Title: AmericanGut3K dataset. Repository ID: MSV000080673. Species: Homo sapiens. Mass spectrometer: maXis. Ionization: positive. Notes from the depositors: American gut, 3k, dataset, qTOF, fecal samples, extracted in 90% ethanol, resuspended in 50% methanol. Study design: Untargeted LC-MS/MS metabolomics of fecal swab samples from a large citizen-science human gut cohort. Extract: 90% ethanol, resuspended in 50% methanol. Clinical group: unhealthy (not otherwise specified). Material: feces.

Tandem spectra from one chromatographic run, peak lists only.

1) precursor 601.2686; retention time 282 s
89.059	21
102.070	10
133.084	30
155.095	11
168.107	8
177.111	16
221.135	8
225.105	9
257.132	10
271.145	14
299.139	100
300.145	19
301.150	8
303.135	23

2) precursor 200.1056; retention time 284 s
83.084	11
109.052	22
109.102	6
128.951	8
145.013	6
154.071	6
160.070	6
160.139	9
163.154	19
164.923	7
176.974	6
181.159	13
185.089	9
200.107	100

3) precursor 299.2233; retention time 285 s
84.079	6
117.068	6
121.101	11
141.088	9
161.130	7
184.120	7
187.179	8
212.200	11
215.026	9
225.184	100
226.187	11
278.078	7
289.229	8
297.201	6

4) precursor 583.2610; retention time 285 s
89.062	9
133.082	7
146.092	10
204.081	6
214.110	8
226.099	7
279.825	8
297.123	66
298.126	7
299.136	13
521.219	6
533.181	7
567.364	8
583.255	100

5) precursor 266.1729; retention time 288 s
89.061	4
109.061	4
136.064	5
149.014	3
203.188	3
206.046	3
207.132	4
222.141	3
224.102	3
231.180	5
237.098	11
247.160	3
255.115	4
266.172	100

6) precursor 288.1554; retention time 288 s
93.069	7
121.966	7
137.133	7
139.005	7
145.125	10
151.144	10
161.096	7
163.140	10
177.129	7
189.090	9
196.938	8
217.042	9
263.129	10
288.155	100

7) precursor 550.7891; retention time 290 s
89.058	39
133.085	80
155.094	19
170.070	39
276.162	38
295.108	88
296.108	20
339.136	24
417.245	100
417.743	36
539.795	24
542.280	84
542.786	77
550.796	29

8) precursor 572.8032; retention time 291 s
89.058	75
124.079	48
132.042	39
133.084	44
170.071	72
177.113	58
196.074	39
295.105	90
296.104	28
439.255	48
561.818	35
564.294	100
564.789	34
565.793	32

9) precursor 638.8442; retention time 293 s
89.060	33
132.045	16
133.084	23
170.069	54
221.137	16
236.114	14
295.109	100
296.111	15
502.810	14
627.848	27
628.348	21
630.332	33
630.830	25
638.846	33

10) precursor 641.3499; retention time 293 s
89.059	60
133.086	100
148.076	24
170.071	70
236.108	28
295.108	91
313.117	33
339.137	28
605.244	24
630.332	61
630.827	52
631.331	38
638.840	76
639.334	57

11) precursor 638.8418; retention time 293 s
89.058	70
133.085	100
170.070	59
177.114	50
223.090	26
269.126	38
295.109	68
476.236	27
502.814	32
627.846	30
628.352	27
630.328	91
630.832	88
638.836	62

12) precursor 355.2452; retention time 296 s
97.099	5
114.090	8
117.090	5
137.134	6
145.095	7
157.098	5
169.088	6
295.282	5
298.239	5
319.218	10
336.274	5
353.191	8
353.230	100
355.247	56

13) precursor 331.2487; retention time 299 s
84.080	22
85.066	7
113.097	7
129.100	16
133.099	9
147.111	21
149.017	7
165.129	8
183.135	12
277.212	7
295.227	21
311.237	7
314.241	11
329.281	100

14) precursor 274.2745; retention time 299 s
88.075	6
95.086	4
105.069	5
119.004	5
129.057	5
141.145	6
201.137	5
212.239	5
219.119	12
242.131	4
251.049	6
254.138	8
257.067	5
274.272	100

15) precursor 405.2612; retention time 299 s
85.099	10
119.087	11
135.111	10
143.064	8
162.106	11
170.002	8
201.083	10
281.006	10
282.165	17
313.133	8
344.270	12
394.480	9
403.239	10
405.260	100

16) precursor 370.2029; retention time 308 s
83.087	6
126.035	8
131.960	5
139.024	4
241.242	5
250.149	5
254.074	5
279.174	14
305.355	5
306.158	5
306.200	5
349.003	7
368.273	5
370.204	100

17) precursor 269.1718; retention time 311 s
81.071	8
85.091	5
183.144	6
209.158	7
215.138	7
227.202	7
235.162	6
249.137	12
269.170	100

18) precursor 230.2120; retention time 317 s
184.209	7
195.098	4
202.216	26
212.203	24
230.212	100

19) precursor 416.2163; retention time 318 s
107.084	3
117.073	2
119.085	100
120.089	11
129.057	2
133.064	4
135.079	17
147.068	2
175.116	1
281.133	2
357.148	1
363.308	1
391.159	1
409.156	2

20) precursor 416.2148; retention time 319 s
91.052	2
103.048	1
107.084	2
119.085	100
120.089	11
129.055	3
133.064	3
135.079	14
136.084	2
269.187	2
281.136	2
355.137	1
391.154	1
409.154	1

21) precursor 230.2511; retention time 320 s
83.084	3
130.053	2
148.087	3
183.957	2
190.100	4
202.217	20
203.222	8
212.197	8
230.248	100

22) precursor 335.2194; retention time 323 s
83.086	8
115.116	6
119.085	5
137.084	5
164.114	6
166.171	6
179.100	6
189.116	6
256.174	6
289.208	6
294.244	8
297.937	5
318.207	6
335.217	100

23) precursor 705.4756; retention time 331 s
135.115	7
147.114	6
187.148	6
189.164	5
207.137	5
215.183	5
230.195	7
243.213	5
339.269	8
355.269	5
357.278	100
358.287	34
373.266	11
374.263	5

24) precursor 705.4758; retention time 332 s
109.104	11
125.058	11
149.052	14
161.131	13
179.091	10
213.167	18
261.187	10
275.193	10
297.121	11
355.263	49
356.268	18
357.282	100
358.287	18
373.274	62

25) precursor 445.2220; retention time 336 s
151.111	5
202.962	58
220.971	100
315.088	11
333.096	47
334.100	6
382.085	4
382.127	4
401.172	6
419.177	10
420.179	5
423.334	4
437.191	8
445.223	46

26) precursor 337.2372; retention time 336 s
86.097	2
109.063	3
123.078	3
137.062	2
209.161	2
277.217	2
291.224	2
293.128	3
319.230	10
320.231	2
320.276	2
335.159	2
335.224	3
337.237	100

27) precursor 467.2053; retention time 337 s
124.083	1
138.129	1
198.964	14
199.962	1
242.955	8
247.123	1
311.089	11
312.086	1
329.103	1
355.043	1
355.081	23
356.083	2
419.175	1
467.206	100

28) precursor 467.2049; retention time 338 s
198.965	13
199.967	1
224.943	1
242.953	11
247.125	1
265.129	1
311.091	8
312.096	2
355.082	20
356.089	1
357.071	1
465.282	1
465.317	1
467.206	100

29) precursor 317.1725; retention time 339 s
75.044	5
83.047	5
119.048	7
119.088	5
128.918	5
186.018	4
258.109	4
265.201	6
279.227	6
281.244	5
297.238	7
299.263	6
300.292	5
317.173	100

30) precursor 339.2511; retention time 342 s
86.095	2
115.095	2
125.064	2
187.131	3
210.115	2
263.200	3
275.243	2
281.171	2
285.217	3
291.282	3
320.237	6
337.237	18
337.327	5
339.251	100

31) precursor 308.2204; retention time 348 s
81.067	5
137.136	7
163.114	6
164.111	7
190.019	5
192.138	9
221.082	7
237.187	6
239.211	6
265.154	6
293.216	13
294.290	7
306.665	6
308.221	100

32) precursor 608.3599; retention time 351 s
89.059	16
150.064	11
175.072	16
179.042	9
193.082	63
244.089	25
256.264	37
388.290	15
395.292	39
416.282	100
482.319	13
503.320	18
556.868	10
608.351	11

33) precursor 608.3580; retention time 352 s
123.110	12
147.075	15
169.040	11
179.036	12
193.082	100
244.090	18
256.262	49
388.282	16
395.287	21
416.283	50
417.291	17
482.321	18
483.329	15
608.359	13

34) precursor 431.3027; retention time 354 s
112.029	7
131.000	8
203.112	10
223.049	6
239.131	5
257.142	6
275.152	14
294.196	100
294.698	31
295.197	8
303.199	7
314.710	7
331.179	9
349.188	6

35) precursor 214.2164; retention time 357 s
97.100	4
116.108	3
137.055	3
142.076	3
147.115	3
214.218	100

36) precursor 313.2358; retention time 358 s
85.101	1
86.095	7
93.068	1
100.056	1
105.046	1
151.149	1
166.166	1
223.148	1
228.235	2
292.687	1
296.292	4
297.296	1
302.111	1
313.235	100

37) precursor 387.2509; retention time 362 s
84.081	13
109.100	3
112.071	2
130.088	4
190.166	2
235.204	2
255.148	3
296.200	3
326.304	2
353.311	3
368.319	4
385.174	9
385.347	10
387.251	100

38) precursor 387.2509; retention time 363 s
84.079	12
95.088	11
130.083	5
138.068	4
173.101	4
285.251	4
322.302	7
323.302	4
327.218	4
353.304	6
368.319	4
385.179	24
385.346	12
387.250	100

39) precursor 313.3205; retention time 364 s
86.097	23
103.121	5
137.130	1
192.075	1
196.141	1
201.121	1
211.201	3
228.233	2
296.115	1
296.248	2
296.295	11
297.300	5
302.141	1
313.322	100

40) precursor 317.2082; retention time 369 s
97.100	2
109.099	6
242.123	2
254.248	6
254.283	2
263.234	3
282.281	3
285.165	2
297.154	2
297.304	5
315.179	2
315.207	2
315.341	2
317.211	100

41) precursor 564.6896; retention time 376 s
85.102	34
89.059	90
121.065	30
133.085	100
144.077	32
155.099	22
166.090	35
177.112	59
188.104	29
221.138	30
247.206	29
291.230	28
558.676	25
564.682	35

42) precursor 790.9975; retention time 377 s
85.102	10
89.059	37
121.066	12
133.086	46
144.077	12
177.112	21
221.138	13
247.205	22
291.231	18
407.207	10
451.227	11
788.521	45
789.022	41
790.997	100

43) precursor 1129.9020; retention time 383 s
149.133	5
195.138	5
209.154	4
249.185	4
263.200	4
323.274	6
341.285	11
359.295	100
360.298	22
361.299	4
735.592	8
753.604	32
754.609	17
755.610	4

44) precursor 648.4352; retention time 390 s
87.045	12
103.040	17
133.086	12
235.116	11
247.201	13
282.279	28
291.232	11
300.288	17
302.305	18
591.315	11
631.403	15
646.395	41
646.900	22
648.432	100

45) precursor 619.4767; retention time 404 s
321.240	100
322.243	18
323.245	2
540.005	2

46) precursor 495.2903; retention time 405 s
104.106	5
120.081	5
153.062	6
156.178	5
177.113	6
303.259	5
331.246	5
375.249	5
376.259	8
435.270	34
436.279	7
448.383	5
493.316	5
495.291	100

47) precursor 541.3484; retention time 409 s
80.056	4
89.059	15
133.087	8
166.093	5
177.112	12
188.103	6
301.228	4
315.292	5
439.251	8
530.353	8
530.861	8
538.869	7
539.370	8
541.345	100

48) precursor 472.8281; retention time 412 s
89.060	100
133.085	64
144.077	37
177.112	68
199.927	27
210.115	45
221.137	23
232.128	20
243.153	22
373.217	68
464.320	82
464.822	48
465.312	24
471.321	23

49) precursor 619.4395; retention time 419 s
245.937	4
247.933	3
267.942	2
269.937	2
287.950	2
289.942	3
331.953	3
393.970	3
413.977	2
475.993	3
477.989	3
540.006	9
558.014	3
619.439	100

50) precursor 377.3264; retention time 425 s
85.102	16
89.058	61
93.071	13
99.116	15
120.082	38
127.143	14
133.084	44
166.087	27
167.090	12
179.147	17
195.123	100
216.176	13
333.294	13
377.324	65

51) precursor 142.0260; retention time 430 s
97.063	5
101.072	7
125.059	7
142.027	100

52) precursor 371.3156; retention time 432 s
83.086	21
86.095	13
133.100	19
141.128	14
161.136	14
253.254	30
263.233	18
299.256	53
353.303	100
354.310	20
369.294	32
369.351	47
369.382	44
371.311	14

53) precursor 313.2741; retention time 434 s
85.060	7
95.087	8
111.117	5
135.080	5
183.185	6
213.113	8
215.090	8
244.066	5
267.136	5
268.303	6
275.255	6
288.190	6
311.291	4
313.275	100

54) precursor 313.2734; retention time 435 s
93.069	9
95.083	8
97.098	9
99.044	10
109.099	10
110.102	8
132.099	11
138.099	8
146.061	14
212.118	8
239.230	9
294.197	10
309.137	10
313.275	100

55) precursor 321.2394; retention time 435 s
109.103	5
113.059	5
119.083	6
121.074	5
123.094	6
139.108	5
150.133	5
176.058	7
197.120	4
207.211	5
306.249	6
319.198	5
319.300	9
321.241	100

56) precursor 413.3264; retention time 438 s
84.080	12
95.085	6
123.123	7
137.134	6
177.111	6
214.131	6
239.181	7
242.198	6
253.260	7
264.266	13
295.269	6
299.897	6
411.264	6
413.327	100

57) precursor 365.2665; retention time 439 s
83.089	7
86.098	21
109.100	6
118.068	6
123.115	9
130.069	6
149.108	12
294.312	6
318.736	7
345.324	14
346.328	13
350.343	15
363.331	19
365.267	100

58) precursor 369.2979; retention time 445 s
86.096	4
87.094	1
103.122	1
105.069	1
189.134	1
326.197	1
344.239	1
350.340	2
351.352	1
352.361	1
367.328	1
367.367	10
369.298	100

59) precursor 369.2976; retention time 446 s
86.095	4
103.119	1
133.107	1
161.135	1
175.146	1
265.246	1
297.243	1
341.650	1
350.340	2
352.322	1
352.356	1
367.368	19
369.297	100

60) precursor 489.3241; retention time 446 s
89.059	12
97.100	3
166.089	4
188.100	6
199.129	4
210.116	6
232.133	5
254.145	4
373.218	10
478.330	9
478.835	6
479.338	4
487.342	11
489.322	100

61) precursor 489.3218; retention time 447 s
85.098	8
89.060	14
133.087	7
177.111	6
210.118	9
276.158	4
315.235	4
351.699	4
478.334	8
478.844	5
486.331	5
486.842	6
487.343	12
489.325	100

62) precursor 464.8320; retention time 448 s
89.059	100
133.083	71
144.078	38
166.096	31
170.068	30
177.113	36
199.118	36
243.153	43
254.144	75
351.201	64
421.266	30
456.319	75
463.328	75
464.832	34

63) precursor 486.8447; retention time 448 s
89.058	100
133.084	32
144.077	31
166.091	51
188.105	47
210.121	45
221.140	25
232.133	25
283.273	23
351.169	27
373.210	58
478.334	40
479.317	27
485.334	55

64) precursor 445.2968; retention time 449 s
133.090	5
144.074	5
149.086	5
165.088	8
217.107	5
299.266	5
312.215	6
425.370	6
427.350	7
429.341	12
434.319	8
442.333	6
443.331	16
445.294	100

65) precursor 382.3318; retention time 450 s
81.071	5
86.097	65
95.085	12
105.066	8
109.099	6
118.085	100
121.104	6
132.103	59
291.263	6
336.324	13
337.335	12
364.323	11
380.315	17
382.335	53

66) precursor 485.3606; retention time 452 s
129.101	1
146.100	1
182.117	1
209.228	1
231.166	1
339.196	1
372.710	1
457.838	1
458.156	1
479.219	2
480.677	2
483.360	2
483.402	2
485.360	100

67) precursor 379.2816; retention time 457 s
118.065	6
167.141	6
196.101	6
209.118	5
213.187	6
227.203	8
305.254	5
315.090	6
334.312	5
359.340	5
360.298	5
362.302	7
377.329	11
379.283	100

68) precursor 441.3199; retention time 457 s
82.070	3
86.098	4
109.102	3
153.040	3
225.128	3
257.259	7
279.125	3
300.279	3
399.243	3
407.308	4
439.223	4
439.333	9
439.431	10
441.320	100

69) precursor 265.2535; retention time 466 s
81.071	8
83.085	18
93.069	9
95.083	7
97.068	6
97.100	18
121.099	21
125.134	7
135.120	10
164.154	7
166.083	5
177.165	9
247.239	13
265.255	100

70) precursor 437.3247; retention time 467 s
98.984	10
116.991	1
118.084	2
123.116	2
125.131	2
132.100	2
235.245	2
351.994	1
377.302	3
429.302	1
435.310	5
435.353	4
435.381	3
437.323	100

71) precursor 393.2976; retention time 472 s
83.048	2
86.096	4
103.125	3
131.083	2
199.188	2
216.254	2
265.270	3
305.248	3
335.173	2
376.280	2
376.360	3
391.286	3
391.365	2
393.299	100

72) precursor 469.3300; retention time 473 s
109.106	5
135.121	7
151.079	5
153.088	5
187.036	26
191.180	7
279.225	10
437.693	5
466.323	14
466.531	5
467.332	13
467.408	14
467.546	6
469.332	100

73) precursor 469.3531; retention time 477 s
81.068	9
123.115	13
135.115	4
167.107	6
202.161	4
257.129	4
300.293	6
406.310	5
421.334	4
466.313	6
467.329	13
467.384	6
467.468	4
469.352	100

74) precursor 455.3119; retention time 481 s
173.063	11
254.249	44
255.251	12
262.251	15
271.276	29
272.279	12
282.283	18
299.307	12
382.348	12
438.337	11
453.319	9
453.376	18
453.441	100
455.311	80

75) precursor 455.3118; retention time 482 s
173.057	16
226.221	10
243.244	27
254.245	52
255.256	11
262.256	26
271.275	61
282.275	21
299.305	40
300.313	11
322.047	9
453.341	16
453.441	86
455.316	100

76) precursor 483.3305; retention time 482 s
101.069	7
123.117	5
162.903	5
179.108	7
207.099	6
235.150	6
294.685	6
295.238	5
441.301	5
464.407	11
480.387	9
481.262	9
481.356	11
483.329	100

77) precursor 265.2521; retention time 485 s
95.082	7
97.102	21
109.099	8
111.083	11
113.091	6
123.094	7
123.114	15
136.116	6
139.105	6
167.140	7
205.190	8
247.243	15
255.060	6
265.249	100

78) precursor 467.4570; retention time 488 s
81.070	1
86.096	9
183.175	1
200.201	2
268.261	11
269.270	5
285.290	47
286.293	7
299.270	1
341.300	1
355.087	1
465.314	1
465.356	3
467.457	100

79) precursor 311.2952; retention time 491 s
81.067	4
83.083	2
84.089	2
85.104	4
95.088	2
97.100	3
98.950	2
109.102	2
121.085	2
149.136	2
270.280	5
271.293	5
309.316	35
311.296	100

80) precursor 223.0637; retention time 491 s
124.086	10
138.053	9
155.962	9
159.953	10
194.965	9
196.977	9
200.972	13
207.042	11
208.030	16
209.014	13
223.066	100

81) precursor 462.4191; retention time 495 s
121.104	6
133.085	5
149.127	4
171.136	7
181.153	4
223.066	6
239.141	4
311.297	100
312.301	18
355.311	4
377.303	4
405.149	4
436.294	4
462.412	13

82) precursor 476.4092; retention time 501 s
105.033	4
162.086	5
187.146	4
245.986	4
251.054	8
257.052	8
276.287	7
431.354	8
432.367	5
433.266	4
473.364	7
474.370	7
474.402	6
476.403	100

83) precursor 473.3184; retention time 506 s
81.071	5
249.069	42
305.133	83
306.128	10
361.147	5
361.194	100
361.993	5
362.192	32
417.202	7
417.253	67
418.259	16
419.262	7
471.328	7
473.320	98

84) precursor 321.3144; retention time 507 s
83.084	8
95.083	20
97.103	8
107.084	19
121.101	8
135.093	11
139.148	17
151.109	8
240.117	14
247.239	9
262.102	9
301.288	9
319.311	19
321.317	100

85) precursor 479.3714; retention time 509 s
98.983	3
133.100	2
203.129	3
236.233	2
250.256	3
262.255	15
263.252	4
301.157	2
377.301	5
461.394	3
462.430	14
463.444	5
477.356	6
479.371	100

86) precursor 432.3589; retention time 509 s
98.983	26
135.082	9
150.064	6
151.074	18
152.083	23
164.082	39
189.090	14
191.107	100
192.110	14
198.991	7
203.111	11
325.306	13
430.381	7
432.357	66

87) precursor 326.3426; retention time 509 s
95.087	3
125.097	2
145.096	2
151.101	2
170.072	2
188.153	2
201.051	2
212.128	2
221.005	2
254.149	2
284.296	12
285.298	8
324.326	3
326.343	100

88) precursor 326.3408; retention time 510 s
77.005	4
85.103	3
153.067	3
170.150	4
181.021	4
246.055	4
282.314	3
284.297	14
285.158	3
285.294	3
286.304	4
298.226	3
324.328	5
326.344	100

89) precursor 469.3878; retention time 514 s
95.084	4
135.116	4
238.253	6
250.252	100
251.256	23
264.269	5
268.265	16
278.285	6
432.416	4
450.428	50
451.431	19
466.530	7
467.346	10
469.387	90

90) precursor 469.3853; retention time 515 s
238.255	9
250.253	85
251.255	19
264.267	6
268.263	15
269.270	5
270.246	5
432.419	11
433.426	4
450.430	74
451.432	24
466.533	4
467.337	4
469.386	100

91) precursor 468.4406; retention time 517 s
149.127	4
227.200	4
238.252	7
250.254	100
251.257	16
264.266	11
265.270	4
268.262	14
270.243	21
278.285	19
432.424	9
450.431	58
451.432	19
466.533	6
